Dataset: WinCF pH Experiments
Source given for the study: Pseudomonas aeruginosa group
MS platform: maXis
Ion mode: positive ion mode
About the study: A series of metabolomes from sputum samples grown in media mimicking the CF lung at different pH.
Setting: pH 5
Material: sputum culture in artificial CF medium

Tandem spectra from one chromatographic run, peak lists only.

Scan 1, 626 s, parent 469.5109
(469.5130,36)
(467.6705,100)
(467.4476,17)
(467.0264,23)
(466.7032,18)
(466.6649,58)
(450.3192,24)
(435.4500,21)
(425.4229,18)
(403.4279,17)
(369.8896,25)
(369.4194,19)
(328.3079,17)
(291.2778,17)
(288.2590,31)
(287.2544,29)
(279.3070,18)
(273.0001,20)
(256.7812,21)
(229.9602,17)
(213.1662,18)
(209.2512,17)
(176.0526,17)
(172.2197,22)
(123.1563,24)
(63.8947,22)

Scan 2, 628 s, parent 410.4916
(410.4952,100)
(408.3839,41)
(406.1050,12)
(392.3698,11)
(391.3663,13)
(368.4373,12)
(365.2815,12)
(365.2511,11)
(359.3897,14)
(359.3445,12)
(337.2645,13)
(317.2110,11)
(313.2156,12)
(308.3652,14)
(256.2947,12)
(242.2818,17)
(228.2659,11)
(224.2679,12)
(220.2432,11)
(215.1484,13)
(214.2483,13)
(200.2267,15)
(200.0952,13)
(198.1215,14)
(186.2412,14)
(186.2073,14)
(172.1895,11)
(161.1198,13)
(158.1735,13)
(156.1573,20)
(153.0773,12)
(149.1478,11)
(139.1324,13)
(110.1268,18)
(95.1003,12)
(93.0833,12)

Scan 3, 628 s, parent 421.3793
(421.3801,100)
(419.3731,13)
(419.2529,13)
(419.2131,12)
(418.3913,14)
(381.3476,11)
(381.1768,11)
(380.4281,8)
(361.2463,12)
(350.4277,8)
(348.4027,11)
(321.1818,9)
(285.2986,13)
(275.7925,8)
(253.2964,11)
(252.3007,9)
(241.2216,18)
(235.2293,12)
(226.2849,12)
(221.0819,12)
(220.2137,10)
(214.2072,9)
(211.1163,24)
(196.9832,9)
(196.1276,12)
(191.1593,13)
(183.1128,15)
(181.2025,11)
(138.1516,12)
(126.1099,14)
(125.0762,16)
(124.0999,12)
(123.1362,9)
(99.0942,11)
(99.0032,11)
(91.0728,12)

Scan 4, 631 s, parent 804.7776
(804.7722,22)
(803.0542,5)
(747.6980,6)
(745.6846,11)
(710.7956,5)
(698.1105,5)
(661.8016,9)
(622.6578,6)
(621.6538,9)
(599.6907,4)
(579.7119,5)
(576.6447,4)
(564.6229,5)
(524.7219,5)
(512.7094,4)
(510.7045,14)
(505.5006,5)
(483.6711,7)
(482.6614,7)
(413.4916,4)
(411.4929,5)
(339.3858,6)
(313.3550,4)
(293.3060,5)
(279.0968,4)
(277.2896,5)
(264.3334,5)
(186.1292,5)
(185.1470,6)
(184.1234,100)
(181.1693,5)
(149.9713,6)
(123.1559,5)
(123.1250,5)
(120.0167,6)
(104.1358,5)

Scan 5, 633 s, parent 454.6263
(452.4981,40)
(451.8174,42)
(450.9305,43)
(450.0190,64)
(433.5140,37)
(421.8091,39)
(403.0080,39)
(349.4031,35)
(345.4196,38)
(335.4095,47)
(327.1736,38)
(253.8360,52)
(231.2792,44)
(212.1511,42)
(207.2369,42)
(170.1151,37)
(151.1914,38)
(149.0600,45)
(107.1174,100)

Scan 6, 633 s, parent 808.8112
(808.8124,10)
(806.7790,5)
(805.7860,5)
(749.7321,5)
(746.6893,4)
(711.8229,6)
(539.7556,6)
(483.6640,7)
(185.1281,7)
(184.1240,100)
(184.0927,4)
(147.0217,5)

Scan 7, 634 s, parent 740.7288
(740.7182,15)
(738.9973,14)
(738.7396,10)
(698.6761,13)
(697.6699,20)
(673.8172,19)
(627.6074,14)
(603.7745,10)
(603.7039,36)
(600.7273,11)
(600.6671,16)
(599.6699,32)
(578.6817,10)
(546.6719,15)
(538.7462,13)
(538.6239,12)
(510.7538,10)
(510.7061,10)
(445.3707,11)
(339.3864,11)
(337.3603,10)
(265.3347,15)
(224.2702,15)
(221.1934,12)
(204.1560,15)
(185.0353,13)
(175.1907,14)
(165.0605,10)
(164.0533,100)
(147.0184,15)
(145.1418,11)
(132.1404,12)
(125.1141,12)
(121.0187,15)
(120.9990,12)
(109.1143,13)

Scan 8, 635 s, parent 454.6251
(452.7123,100)
(452.4298,40)
(437.6877,56)
(434.2132,54)
(424.4503,51)
(423.6561,62)
(399.6658,40)
(355.2652,53)
(349.0014,66)
(341.2968,53)
(317.3303,58)
(282.0440,62)
(261.9577,46)
(189.1794,39)
(139.1497,44)
(136.1154,69)
(133.0228,54)
(128.1543,39)
(118.1207,50)
(109.1307,46)

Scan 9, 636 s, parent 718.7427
(717.0026,18)
(714.9872,10)
(659.7125,11)
(587.8218,11)
(580.7097,9)
(579.6880,15)
(578.6830,43)
(577.8004,9)
(577.6797,100)
(575.6556,16)
(525.7713,12)
(520.5601,9)
(518.5435,10)
(510.6960,10)
(507.0856,9)
(491.5550,9)
(491.5242,9)
(420.9771,9)
(418.3949,10)
(393.3526,9)
(391.3954,9)
(340.3947,13)
(340.2957,9)
(313.3699,10)
(308.3758,13)
(279.3202,13)
(265.3282,14)
(261.3025,13)
(259.2721,11)
(239.3039,17)
(232.2056,11)
(185.1302,12)
(184.1230,41)
(166.1429,9)
(155.0514,11)
(147.1608,10)

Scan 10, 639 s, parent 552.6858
(552.6837,62)
(550.7066,93)
(549.7098,13)
(507.5351,13)
(422.4581,13)
(373.4140,13)
(311.3421,21)
(307.3627,16)
(291.3156,18)
(286.3525,13)
(283.2993,22)
(283.2224,19)
(282.3538,100)
(282.3175,33)
(281.7422,16)
(280.3492,14)
(270.3122,22)
(268.3351,38)
(264.3031,63)
(259.1628,13)
(256.2961,31)
(254.3200,94)
(252.3043,36)
(235.2736,14)
(228.2648,14)
(226.2856,21)
(219.1691,13)
(197.1519,13)
(189.1894,13)
(188.0918,13)
(177.1933,13)
(169.1236,17)
(151.0559,15)
(144.1178,13)
(128.1640,14)
(111.1337,13)

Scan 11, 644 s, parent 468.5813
(466.4034,27)
(465.8497,27)
(450.6699,22)
(450.0037,25)
(424.4092,24)
(413.4922,28)
(359.2675,31)
(349.3850,28)
(319.1029,22)
(296.3656,37)
(295.2715,21)
(289.2967,25)
(289.2155,21)
(288.2224,34)
(273.3401,26)
(272.3311,29)
(258.3088,23)
(254.3148,100)
(245.3071,23)
(244.2993,44)
(240.3029,72)
(230.2784,21)
(226.2812,87)
(206.9939,24)
(191.2045,25)
(177.0345,28)
(173.1022,26)
(156.1930,22)
(131.0995,26)
(121.1202,22)
(109.1201,22)
(105.0817,21)
(97.1160,34)

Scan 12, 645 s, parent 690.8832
(690.8849,100)
(688.8605,21)
(688.7780,32)
(688.6513,14)
(687.8655,15)
(646.5879,14)
(600.6547,14)
(545.6109,14)
(510.6235,14)
(456.2328,16)
(438.5312,15)
(430.4344,17)
(423.4432,14)
(388.3659,16)
(381.3655,19)
(367.4032,19)
(361.4337,13)
(340.4063,13)
(340.3807,15)
(338.3957,15)
(333.3352,18)
(327.2504,14)
(319.2663,14)
(277.2620,15)
(264.3064,16)
(221.1660,16)
(213.1425,17)
(184.0971,23)
(183.2000,18)
(183.1274,14)
(181.1447,14)
(167.1209,32)
(166.1197,50)
(133.1033,16)
(129.0635,22)
(124.1048,26)

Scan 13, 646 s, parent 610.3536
(608.8511,10)
(607.8561,10)
(592.6935,8)
(590.7883,9)
(589.6723,9)
(522.6924,9)
(492.6871,12)
(489.1838,8)
(482.6552,8)
(419.1171,9)
(416.1569,11)
(415.1530,13)
(407.2249,9)
(401.1010,22)
(373.1859,9)
(371.2009,9)
(358.1657,13)
(357.1665,28)
(356.1669,33)
(355.1696,100)
(345.0749,7)
(300.1452,10)
(299.1469,24)
(285.0881,30)
(281.1254,17)
(267.0685,13)
(239.1613,45)
(223.1398,9)
(222.1480,11)
(221.1440,28)
(167.1003,10)
(163.1476,8)
(149.0845,10)
(147.1051,10)
(132.1505,8)
(124.1190,7)

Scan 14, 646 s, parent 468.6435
(466.7498,6)
(466.6644,100)
(466.4062,6)
(465.6504,8)
(420.3926,5)
(377.2621,6)
(374.4600,6)
(359.4065,6)
(351.3562,5)
(335.6929,7)
(325.1909,5)
(293.2242,7)
(209.2131,5)
(178.1394,5)
(157.1747,6)
(125.1028,6)
(123.0764,6)
(111.1461,9)
(105.0042,5)

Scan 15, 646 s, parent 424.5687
(420.8941,36)
(415.4504,37)
(378.4254,47)
(369.3294,25)
(359.3839,50)
(352.7700,56)
(345.6702,52)
(341.3847,48)
(309.2159,57)
(287.3203,41)
(281.2097,34)
(279.1764,78)
(275.1616,27)
(266.1963,42)
(264.2375,34)
(263.1979,47)
(252.3048,43)
(230.7348,65)
(229.0197,68)
(228.2913,59)
(201.2585,60)
(200.2581,100)
(191.1231,68)
(189.2122,52)
(185.2378,30)
(173.1779,43)
(121.1324,48)
(107.0945,44)
(102.1213,74)
(98.1230,30)

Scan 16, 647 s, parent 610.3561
(608.8326,11)
(607.8605,15)
(592.7964,10)
(520.7241,20)
(493.6894,8)
(492.6856,13)
(464.7385,7)
(421.1139,10)
(419.1066,16)
(416.1544,9)
(415.1527,12)
(402.1004,9)
(373.1869,12)
(372.2481,8)
(358.1704,11)
(357.1671,35)
(356.1700,27)
(355.1689,100)
(301.1433,8)
(300.1409,8)
(299.1462,38)
(287.0893,10)
(286.0901,8)
(285.0928,25)
(281.1338,13)
(271.3008,7)
(269.0576,11)
(267.0733,11)
(241.1594,8)
(240.1667,23)
(239.1632,25)
(221.1444,18)
(167.0992,20)
(166.1453,9)
(149.0850,11)
(147.1047,16)

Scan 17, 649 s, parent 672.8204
(672.8188,100)
(670.8399,5)
(669.7598,5)
(669.7023,5)
(663.6356,5)
(632.0116,5)
(623.0322,5)
(613.6569,5)
(557.6475,5)
(535.5934,5)
(533.2122,5)
(518.6136,5)
(438.7062,5)
(431.4079,5)
(426.5038,6)
(390.2809,7)
(373.4402,5)
(369.4553,7)
(330.3622,5)
(324.3801,5)
(298.3484,7)
(251.1964,6)
(241.2977,6)
(184.1207,5)
(183.1589,6)
(151.1311,7)
(139.1320,5)
(133.1452,5)
(124.1235,7)
(118.1237,5)
(114.0986,5)
(107.0069,5)
(46.9093,6)

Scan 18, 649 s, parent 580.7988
(578.9361,40)
(578.7037,63)
(577.6124,46)
(564.7120,42)
(540.7816,63)
(539.7495,100)
(538.7464,65)
(535.6895,35)
(533.5566,38)
(524.6877,34)
(521.7317,45)
(520.7319,77)
(499.6567,35)
(494.7115,50)
(492.6925,60)
(482.6662,50)
(387.3329,35)
(348.7105,40)
(343.2670,34)
(311.2352,37)
(291.2688,41)
(285.2806,34)
(283.7246,42)
(241.1341,34)
(239.3037,38)
(201.2347,41)
(183.1293,44)
(181.1706,35)
(177.1577,34)
(172.8654,39)
(123.1457,34)
(118.1086,35)
(114.1474,43)
(106.0937,39)

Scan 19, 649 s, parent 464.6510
(464.6537,100)
(461.5194,10)
(455.6823,12)
(423.4468,10)
(417.4294,11)
(408.3722,10)
(398.9893,19)
(358.2569,11)
(326.4028,11)
(294.3407,12)
(293.2639,10)
(260.7190,12)
(259.2124,11)
(243.1635,10)
(219.2710,12)
(215.1455,12)
(200.2572,13)
(171.1887,11)
(166.1411,10)
(152.1545,12)
(149.1264,11)
(133.1223,10)
(128.1620,9)
(124.0962,11)
(121.0609,9)
(111.1470,12)
(55.9374,10)

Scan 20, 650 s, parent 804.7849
(804.7834,23)
(802.0470,13)
(747.6953,22)
(746.6889,19)
(745.7000,11)
(691.8530,17)
(675.7215,12)
(672.8150,12)
(661.7966,15)
(630.7733,12)
(622.6677,13)
(621.6760,13)
(621.6668,13)
(560.6542,22)
(539.8117,12)
(539.7424,14)
(538.7466,13)
(523.7356,18)
(522.7099,33)
(511.7056,21)
(510.7074,17)
(507.6123,12)
(500.1417,15)
(468.1982,15)
(365.2983,14)
(322.3748,12)
(313.3013,15)
(305.3709,14)
(280.2994,13)
(267.2669,11)
(265.1796,12)
(191.2319,12)
(186.1985,12)
(184.1248,100)
(175.1814,13)
(152.1254,13)

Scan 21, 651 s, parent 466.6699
(466.6715,100)
(464.8969,2)
(464.7426,2)
(464.6521,10)
(464.5135,2)
(448.7544,2)
(447.6516,2)
(395.0964,2)
(392.2956,2)
(382.0893,3)
(360.2628,2)
(352.7888,3)
(295.2428,2)
(290.3069,2)
(261.0153,2)
(219.2746,2)
(165.1386,3)
(155.1962,2)
(149.1778,2)
(144.1818,2)
(135.0404,3)
(127.1493,2)
(109.1360,3)

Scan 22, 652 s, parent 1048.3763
(539.6733,6)
(538.6759,5)
(525.7288,4)
(524.7294,7)
(523.7114,6)
(522.7520,4)
(522.7056,10)
(522.6655,6)
(521.7758,5)
(521.6634,22)
(520.6605,70)
(512.7687,5)
(512.7144,7)
(511.7099,48)
(510.8062,5)
(510.7086,100)
(509.6925,4)
(508.6918,4)

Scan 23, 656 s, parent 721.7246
(720.0378,15)
(719.0411,34)
(717.8564,9)
(687.0331,8)
(685.7427,10)
(685.6400,57)
(665.6609,18)
(664.6583,60)
(663.6541,63)
(639.6755,9)
(614.9436,13)
(609.5749,9)
(608.5751,47)
(607.6395,9)
(607.5737,100)
(605.7324,11)
(580.7225,9)
(579.7024,21)
(578.7028,31)
(577.6959,32)
(552.4999,25)
(551.6198,11)
(551.5612,12)
(551.4968,62)
(539.6846,9)
(496.4256,21)
(495.4123,28)
(441.9037,9)
(421.3805,10)
(381.7786,10)
(336.3889,9)
(334.3173,12)
(184.1267,19)
(161.1435,10)
(133.0989,8)
(132.1419,9)

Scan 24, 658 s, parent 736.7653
(734.0737,5)
(733.8023,7)
(733.0396,7)
(732.7544,10)
(665.6538,10)
(664.6541,8)
(663.8058,9)
(663.6570,10)
(611.8682,11)
(609.6081,10)
(608.5791,6)
(607.5831,23)
(592.9019,11)
(552.5373,6)
(551.5018,10)
(522.7827,6)
(517.6902,5)
(488.7530,7)
(484.4244,9)
(483.5540,6)
(466.5338,5)
(461.5102,8)
(439.5012,8)
(313.3662,6)
(288.3495,8)
(255.3042,8)
(208.1958,8)
(201.1733,9)
(187.1360,7)
(186.1337,7)
(185.1531,7)
(184.1526,15)
(184.1280,100)
(164.0569,8)
(144.1217,10)
(126.0438,8)

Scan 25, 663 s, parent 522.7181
(522.7172,100)
(520.7479,3)
(507.7162,3)
(506.6828,8)
(506.3844,2)
(506.2681,2)
(491.7591,2)
(481.5794,3)
(479.7357,2)
(471.8949,2)
(435.4297,2)
(354.0641,2)
(301.3000,3)
(274.2356,2)
(197.8957,2)
(174.1986,3)
(153.1764,2)

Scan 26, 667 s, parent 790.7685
(790.7737,42)
(748.7131,23)
(747.7155,33)
(650.7009,29)
(649.7061,37)
(647.7278,10)
(638.6269,11)
(627.7371,15)
(610.7626,11)
(607.5748,11)
(560.6658,10)
(522.7465,11)
(511.7119,17)
(510.7147,18)
(489.5008,13)
(466.6665,11)
(464.6509,10)
(452.6569,12)
(404.1441,10)
(342.3976,10)
(185.1678,13)
(185.1319,20)
(184.1276,100)
(177.1592,11)
(164.0549,45)
(146.0399,10)
(139.9999,15)
(130.1400,12)
(128.1631,10)
(127.1254,15)
(127.1030,11)
(126.1247,19)
(125.1199,12)
(124.1220,73)
(121.0007,12)
(111.1249,10)

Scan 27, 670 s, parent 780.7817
(780.7825,26)
(778.7651,7)
(763.8259,7)
(724.7266,11)
(723.7054,11)
(722.6892,14)
(721.6904,24)
(638.7412,9)
(599.6757,9)
(598.6730,10)
(597.6567,19)
(577.7082,9)
(551.5273,11)
(538.7454,13)
(512.7137,9)
(511.7106,14)
(510.7153,17)
(467.6625,10)
(466.7780,8)
(452.4572,7)
(441.3742,8)
(437.5066,7)
(386.3951,9)
(334.3804,10)
(313.0779,7)
(299.1786,9)
(289.2757,8)
(273.3218,7)
(185.1357,14)
(184.1270,100)
(184.0734,8)
(167.0969,8)
(165.0421,8)
(147.0241,38)
(120.1186,7)
(118.1159,8)

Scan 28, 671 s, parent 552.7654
(552.7626,64)
(550.7841,78)
(550.7469,86)
(536.7234,24)
(534.7217,13)
(521.7380,18)
(520.7300,28)
(511.7117,22)
(510.7048,94)
(509.6072,14)
(493.6919,35)
(492.6925,100)
(490.6585,14)
(477.9097,15)
(465.6531,14)
(464.6504,23)
(415.3524,13)
(311.3795,19)
(297.3158,12)
(294.3272,17)
(278.1962,14)
(246.7201,13)
(193.2164,13)
(159.8543,13)
(154.2017,14)
(125.1060,12)
(124.1206,13)

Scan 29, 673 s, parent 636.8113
(634.9475,42)
(634.9015,72)
(634.7642,51)
(634.6870,73)
(633.9109,51)
(596.6867,100)
(580.7372,43)
(539.7869,44)
(538.7527,41)
(521.7139,43)
(514.6855,49)
(511.7076,98)
(510.7040,52)
(506.6839,50)
(482.6674,50)
(467.6677,40)
(466.6631,79)
(464.7101,48)
(414.4280,51)
(412.4876,56)
(369.4163,39)
(337.3542,51)
(312.2314,43)
(283.3373,43)
(267.1913,45)
(254.3218,43)
(197.2410,40)
(172.0191,43)
(135.1552,90)
(132.1398,42)
(126.1240,48)
(125.1123,48)
(114.1259,39)
(87.0691,47)
(85.0075,43)
(77.9284,53)

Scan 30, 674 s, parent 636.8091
(634.9018,100)
(634.7828,71)
(633.7115,31)
(619.8251,49)
(618.8449,34)
(548.7485,39)
(510.7742,44)
(510.7059,61)
(506.7137,34)
(495.5812,35)
(494.7002,38)
(483.6607,43)
(403.4451,36)
(337.2886,32)
(335.4008,35)
(311.3823,34)
(306.9009,31)
(264.0002,38)
(257.2825,33)
(247.3069,31)
(240.2209,36)
(229.7951,35)
(221.0112,36)
(200.1530,40)
(139.1506,37)
(133.1291,42)
(95.1124,41)

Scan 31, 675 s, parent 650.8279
(648.9478,100)
(648.8883,57)
(648.7531,89)
(647.8143,76)
(632.8077,45)
(631.8062,46)
(592.6105,49)
(539.8338,65)
(538.7531,46)
(521.7646,52)
(511.7007,44)
(482.6645,49)
(475.9033,68)
(466.6794,59)
(370.3842,49)
(355.3836,57)
(354.4360,54)
(339.3917,47)
(339.2928,71)
(327.3514,45)
(312.3829,75)
(287.1639,49)
(282.2896,52)
(280.2723,54)
(231.1987,45)
(157.1534,48)
(149.0655,57)
(137.0270,78)
(114.1240,77)
(111.1511,52)
(111.1217,52)
(101.0999,60)

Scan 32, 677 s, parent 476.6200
(474.4787,64)
(473.4010,70)
(472.3721,71)
(455.0383,68)
(433.4635,59)
(431.4377,55)
(403.4343,73)
(384.2876,53)
(377.3392,58)
(372.2778,71)
(361.4104,97)
(343.3166,68)
(293.2951,76)
(292.2507,80)
(278.3227,68)
(274.2580,64)
(253.7810,83)
(208.2557,82)
(176.1196,100)
(163.0501,91)
(160.0129,73)
(135.0425,68)
(133.1203,68)
(124.1186,97)
(124.0655,73)
(105.0990,71)

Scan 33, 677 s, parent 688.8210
(688.8143,100)
(686.8566,15)
(686.7418,15)
(686.6417,21)
(686.4414,12)
(686.1654,14)
(685.7219,10)
(685.6281,30)
(684.8445,12)
(671.8156,10)
(641.6708,14)
(640.6891,11)
(602.8485,13)
(601.8677,10)
(562.6786,11)
(560.6432,11)
(547.5677,11)
(544.5897,11)
(511.7101,11)
(467.6653,10)
(466.6735,24)
(434.4948,10)
(423.4881,13)
(415.3490,13)
(349.3203,15)
(331.2306,10)
(297.2271,16)
(271.3388,11)
(205.1629,14)
(195.2310,10)
(193.1780,10)
(177.1606,18)
(166.1414,34)
(165.1461,13)
(133.1226,18)
(110.9523,13)

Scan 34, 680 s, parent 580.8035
(578.7897,81)
(578.6890,37)
(577.6516,34)
(564.7684,36)
(563.7643,36)
(562.7549,35)
(562.7216,57)
(541.7522,37)
(539.7516,50)
(539.6879,35)
(538.7460,100)
(526.5412,35)
(525.7175,34)
(521.7310,48)
(520.8210,42)
(520.7319,87)
(510.7003,65)
(492.6946,82)
(478.6631,52)
(469.4732,44)
(466.6668,38)
(405.3256,39)
(302.3391,42)
(301.2249,35)
(254.2850,42)
(243.2914,35)
(214.0597,42)
(208.1842,37)
(99.1152,35)

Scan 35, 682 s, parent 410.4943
(410.4969,100)
(404.2160,18)
(379.0447,23)
(364.3394,50)
(362.2213,36)
(350.3342,38)
(343.2780,36)
(298.3548,45)
(280.3365,34)
(271.1629,32)
(258.3128,20)
(256.2974,36)
(255.1085,55)
(243.1699,34)
(235.1644,27)
(219.1285,36)
(216.8274,39)
(214.2561,32)
(214.1979,56)
(205.7950,59)
(199.0719,30)
(186.2076,45)
(163.1717,41)
(159.1766,32)
(158.1768,97)
(158.1199,53)
(131.1044,33)
(124.9195,23)
(109.1183,41)

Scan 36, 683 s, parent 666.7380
(664.8571,7)
(664.7673,6)
(663.8502,8)
(648.7399,11)
(631.7180,6)
(618.7082,10)
(563.5895,7)
(529.6091,6)
(518.5457,8)
(514.7320,6)
(512.6518,7)
(510.7077,8)
(497.3632,6)
(466.6764,7)
(425.3201,6)
(391.3660,6)
(384.4414,19)
(323.3617,5)
(313.3346,6)
(300.3245,7)
(298.3685,6)
(292.3392,9)
(283.3140,6)
(282.3208,33)
(266.3088,8)
(265.3112,22)
(264.3057,100)
(253.2702,5)
(252.3053,27)
(250.0598,6)
(175.1883,6)
(166.1102,8)
(132.1363,7)
(124.0988,7)
(123.1346,6)
(121.1184,6)

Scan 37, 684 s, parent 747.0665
(747.0750,43)
(745.0413,17)
(744.9493,7)
(743.8699,8)
(686.8462,8)
(605.7252,21)
(604.7013,9)
(603.7025,9)
(588.6628,8)
(575.7205,7)
(538.7415,13)
(510.7454,11)
(510.7097,27)
(497.5604,7)
(482.6665,13)
(468.6674,11)
(467.6737,27)
(466.9500,8)
(466.6723,100)
(365.3461,7)
(349.3073,8)
(335.1044,9)
(319.3177,8)
(313.3632,15)
(308.3191,8)
(287.2841,8)
(262.2254,7)
(261.2155,8)
(232.2113,9)
(207.0850,7)
(184.1266,18)
(171.1743,10)
(164.0807,9)
(152.1262,7)
(151.1053,8)
(150.1099,11)

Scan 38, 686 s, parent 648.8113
(646.8153,100)
(646.7455,46)
(646.2136,38)
(645.8194,42)
(645.6725,49)
(644.2592,43)
(632.8701,41)
(632.8146,39)
(614.8005,38)
(592.5272,43)
(576.9559,56)
(538.7403,40)
(522.6633,37)
(496.6913,42)
(492.7054,46)
(466.7136,52)
(466.6635,49)
(445.4771,43)
(366.7728,38)
(363.4261,47)
(351.2499,52)
(333.2787,37)
(319.3217,40)
(317.6825,49)
(300.3742,72)
(279.3008,52)
(245.2694,51)
(217.2526,39)
(212.1605,46)
(200.2399,52)
(153.1317,56)
(135.1552,50)
(135.0442,46)
(124.1203,39)
(111.1215,41)
(95.1123,44)

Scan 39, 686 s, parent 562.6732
(562.6757,100)
(560.7310,17)
(560.6896,14)
(559.7061,10)
(559.5204,11)
(522.6994,11)
(520.7253,21)
(515.5605,15)
(510.6945,16)
(501.6748,13)
(492.6937,11)
(459.3553,19)
(408.3071,14)
(329.2534,11)
(326.3918,12)
(309.2390,10)
(303.2757,12)
(289.2906,10)
(289.2128,12)
(288.1994,15)
(282.3533,11)
(269.1030,10)
(177.1529,13)
(149.0636,11)
(135.0383,11)
(124.1213,12)

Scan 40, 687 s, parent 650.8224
(648.9496,45)
(648.8109,60)
(647.8129,48)
(647.7347,54)
(647.4412,52)
(632.8032,50)
(539.7817,51)
(497.6885,53)
(496.6645,54)
(467.6572,96)
(466.6615,100)
(426.5193,58)
(397.7109,61)
(381.2912,54)
(380.4298,61)
(365.2366,80)
(349.3861,51)
(343.2372,54)
(319.1944,48)
(300.3675,50)
(284.3506,58)
(262.9743,57)
(242.2377,49)
(213.1674,55)
(186.1853,57)
(183.1029,70)
(177.1053,87)
(175.1055,46)
(152.1135,64)
(132.0494,60)
(124.1191,54)
(122.1030,48)
(111.1205,48)
(111.0933,57)
